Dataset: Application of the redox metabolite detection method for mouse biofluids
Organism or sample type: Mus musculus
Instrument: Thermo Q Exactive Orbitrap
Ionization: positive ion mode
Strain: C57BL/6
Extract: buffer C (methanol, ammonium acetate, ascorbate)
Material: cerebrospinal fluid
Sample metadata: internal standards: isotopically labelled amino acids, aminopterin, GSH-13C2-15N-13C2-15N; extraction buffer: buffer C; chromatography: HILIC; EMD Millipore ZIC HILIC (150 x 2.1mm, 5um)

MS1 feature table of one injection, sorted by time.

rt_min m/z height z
2.60 183.101 3.1e4 -
2.60 601.522 3.1e4 -
2.60 252.159 2.7e4 -
2.63 211.180 1.1e5 -
2.63 305.011 6.8e4 -
2.63 208.108 4.8e4 -
2.63 253.081 4.5e4 -
2.63 216.123 4.5e4 -
2.63 222.109 4.4e4 -
2.63 269.113 4.3e4 -
2.63 139.086 3.9e4 -
2.63 253.179 3.2e4 -
2.63 148.087 3.2e4 -
2.63 135.080 3.1e4 -
2.63 792.705 3.0e4 -
2.63 280.162 2.5e4 -
2.65 251.094 6.4e4 -
2.65 131.085 2.6e4 -
2.65 202.144 2.3e4 -
2.68 223.117 5.1e4 -
2.68 168.079 5.0e4 -
2.68 199.096 4.9e4 -
2.68 222.052 4.3e4 -
2.68 141.102 3.4e4 -
2.68 417.040 2.4e4 -
2.68 332.005 2.2e4 -
2.71 198.052 7.9e4 -
2.71 74.099 5.2e4 -
2.71 124.076 4.1e4 -
2.71 229.235 3.4e4 -
2.71 212.164 3.0e4 -
2.71 214.107 2.7e4 -
2.73 825.770 2.9e4 -
2.73 139.988 2.1e4 -
2.76 172.097 5.3e4 -
2.76 322.103 3.7e4 -
2.78 428.129 7.8e4 -
2.78 138.091 4.3e4 -
2.78 184.133 3.9e4 -
2.78 267.097 3.5e4 -
